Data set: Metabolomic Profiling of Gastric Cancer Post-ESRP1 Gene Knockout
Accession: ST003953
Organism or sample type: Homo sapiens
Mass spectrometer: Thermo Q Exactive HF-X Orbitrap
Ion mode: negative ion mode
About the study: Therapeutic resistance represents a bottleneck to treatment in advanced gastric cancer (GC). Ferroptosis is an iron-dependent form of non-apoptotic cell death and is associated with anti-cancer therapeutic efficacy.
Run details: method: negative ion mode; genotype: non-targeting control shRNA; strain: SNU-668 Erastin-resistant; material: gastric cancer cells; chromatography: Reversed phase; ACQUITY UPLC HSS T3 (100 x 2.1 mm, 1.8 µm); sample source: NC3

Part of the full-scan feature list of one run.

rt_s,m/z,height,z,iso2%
435,220.8706,7.6e5,-,-
435,402.6885,7.3e5,-,-
435,460.6470,7.2e5,-,-
435,278.8294,6.8e5,-,-
435,324.7621,5.8e5,-,-
435,319.8255,5.7e5,-,-
435,276.8324,5.4e5,-,-
435,158.9780,5.3e5,-,-
435,277.8744,5.2e5,-,-
435,521.6109,5.0e5,-,-
435,164.9371,4.5e5,-,-
435,447.6785,4.3e5,-,-
435,488.6742,4.2e5,-,-
435,345.7387,3.7e5,-,-
435,516.6078,3.6e5,-,-
435,508.5685,3.4e5,-,-
435,263.8638,3.3e5,-,-
435,216.8799,2.9e5,-,-
436,163.8963,3.7e6,1,49
436,152.8827,3.4e6,-,-
436,226.8159,1.3e6,-,-
436,120.9267,1.1e6,-,-
436,427.7103,1.0e6,-,-
436,294.8033,9.2e5,-,-
436,400.6913,7.5e5,-,-
436,501.6427,7.4e5,-,-
436,412.7447,6.8e5,-,-
436,259.9267,6.4e5,-,-
436,470.7029,6.4e5,-,-
436,530.6585,6.2e5,-,-
436,561.5979,5.9e5,-,-
436,458.6498,5.7e5,-,-
436,441.6871,5.5e5,-,-
436,321.8225,5.0e5,-,-
436,315.7876,4.9e5,-,-
436,532.5818,4.8e5,-,-
436,575.5750,4.2e5,-,-
436,261.8667,4.2e5,-,-
436,552.5504,4.0e5,-,-
436,514.3237,3.7e5,-,-
436,633.5340,3.6e5,-,-
436,520.6020,3.5e5,-,-
436,472.6268,3.3e5,-,-
436,593.5464,3.2e5,-,-
436,282.7776,2.0e6,-,-
436,146.9722,8.7e5,-,-
436,476.6207,7.5e5,-,-
436,534.5790,6.6e5,-,-
436,478.6179,6.1e5,-,-
436,292.8064,5.8e5,-,-
436,461.6554,5.6e5,-,-
436,425.7133,5.5e5,-,-
436,517.6163,5.2e5,-,-
436,434.6364,5.0e5,-,-
436,346.7271,4.9e5,-,-
436,420.6596,4.9e5,-,-
436,296.8005,4.9e5,-,-
436,159.8779,4.9e5,-,-
436,404.6855,4.2e5,-,-
436,544.6351,4.2e5,-,-
436,579.5692,4.1e5,-,-
436,608.5117,4.1e5,-,-
436,170.8540,4.0e5,-,-
436,499.6453,4.0e5,-,-
436,143.8642,3.8e5,-,-
436,463.6524,3.6e5,-,-
436,610.5087,3.5e5,-,-
436,368.7628,3.5e5,-,-
436,594.5347,3.5e5,-,-
436,116.0342,3.2e5,-,-
437,286.7718,2.4e6,-,-
437,300.7486,1.8e6,-,-
437,443.6843,9.3e5,-,-
437,358.7070,9.3e5,-,-
437,352.7892,9.0e5,-,-
437,340.7359,6.4e5,-,-
437,492.5948,5.7e5,-,-
437,255.8321,5.4e5,-,-
437,304.7429,5.1e5,-,-
437,141.8672,4.9e5,-,-
437,376.6781,4.5e5,-,-
437,635.5302,4.5e5,-,-
437,626.4830,4.1e5,-,-
437,191.8544,3.9e5,-,-
437,197.8161,3.7e5,-,-
437,743.5413,3.2e5,-,-
437,161.8749,3.0e5,-,-
437,327.7675,1.8e6,-,-
437,325.7704,1.5e6,-,-
437,387.7231,8.9e5,-,-
437,360.7042,8.3e5,-,-
437,418.6626,7.7e5,-,-
437,503.6397,7.4e5,-,-
437,401.6997,6.2e5,-,-
437,468.7059,5.3e5,-,-
437,184.8309,5.1e5,-,-
437,550.5530,4.9e5,-,-
437,356.7098,4.7e5,-,-
437,490.5975,4.4e5,-,-
437,310.7775,4.4e5,-,-
437,244.7871,4.3e5,-,-
437,362.7013,4.2e5,-,-
437,232.9077,4.1e5,-,-
437,436.6335,3.9e5,-,-
437,221.9023,3.8e5,-,-
437,566.5269,3.8e5,-,-
437,414.6682,3.6e5,-,-
437,548.5561,3.5e5,-,-
437,546.6323,3.3e5,-,-
437,125.8722,3.3e5,-,-
437,185.8649,3.2e5,-,-
437,308.7805,3.1e5,-,-
437,159.8443,3.1e5,-,-
437,480.6154,2.9e5,-,-
437,137.9170,2.6e6,-,-
437,313.7908,1.7e6,-,-
437,251.8379,1.3e6,-,-
437,168.8568,1.3e6,-,-
437,166.8598,1.2e6,-,-
437,302.7458,1.2e6,-,-
437,329.7647,1.1e6,-,-
437,228.8129,8.2e5,-,-
437,383.7289,7.1e5,-,-
437,269.8090,6.9e5,-,-
437,119.9215,6.8e5,-,-
437,343.7413,6.7e5,-,-
437,316.7223,6.6e5,-,-
437,459.6582,6.5e5,-,-
437,267.8119,5.4e5,-,-
437,92.9442,5.3e5,-,-
437,356.7836,5.1e5,-,-
437,240.7928,4.9e5,-,-
437,432.6391,4.5e5,-,-
437,318.7196,4.4e5,-,-
437,399.7025,4.1e5,-,-
437,535.5880,4.0e5,-,-
437,389.7202,3.8e5,-,-
437,374.6808,3.8e5,-,-
437,486.6769,3.8e5,-,-
437,331.7617,3.7e5,-,-
437,379.8080,3.6e5,-,-
437,484.6802,3.2e5,-,-
438,112.8948,1.4e6,-,-
438,298.7514,1.2e6,-,-
438,354.7864,9.5e5,-,-
438,138.8744,8.9e5,-,-
438,242.7899,7.2e5,-,-
438,280.8539,5.8e5,-,-
438,294.8306,4.5e5,-,-
438,341.7442,4.4e5,-,-
438,314.7256,4.0e5,-,-
438,606.5143,2.9e5,-,-
438,124.9233,7.5e5,-,-
438,742.5379,7.4e5,-,-
438,155.8286,3.2e5,-,-
439,279.9200,3.3e6,-,-
439,139.0061,1.8e6,-,-
439,107.9928,9.3e5,-,-
439,126.9213,8.0e5,-,-
439,848.5841,6.7e5,-,-
439,830.5901,5.9e5,-,-
439,820.5616,3.0e6,1,40
439,233.9271,1.9e6,-,-
439,281.9172,1.7e6,-,-
439,314.7102,1.4e6,-,-
439,319.8174,1.4e6,-,-
439,222.8295,1.3e6,-,-
439,164.9630,7.6e5,-,-
440,206.9079,3.2e6,-,-
440,175.9679,2.9e6,-,-
440,316.7067,2.7e6,-,-
440,203.7986,2.2e6,-,-
440,199.7519,1.8e6,-,-
440,245.7521,1.5e6,-,-
440,318.7038,1.5e6,-,-
440,188.8365,1.5e6,-,-
440,163.9555,1.4e6,-,-
440,329.8469,1.2e6,-,-
440,218.9340,9.7e5,-,-
440,260.7672,7.3e5,-,-
440,212.0059,7.3e5,-,-
440,315.8973,2.9e6,-,-
440,330.8906,2.5e6,-,-
440,170.8472,2.1e6,-,-
440,213.9503,1.9e6,-,-
440,284.8522,1.9e6,-,-
440,304.8251,1.7e6,-,-
440,138.8888,1.5e6,-,-
440,184.8787,1.5e6,-,-
440,310.7704,1.3e6,-,-
440,199.8546,1.3e6,-,-
440,212.9430,1.2e6,-,-
440,210.9022,9.4e5,-,-
440,224.8791,8.4e5,-,-
440,158.8619,6.4e5,-,-
441,156.8649,3.6e6,-,-
441,399.7910,3.5e6,-,-
441,255.8364,3.1e6,-,-
441,208.9049,3.0e6,-,-
441,151.8732,3.0e6,-,-
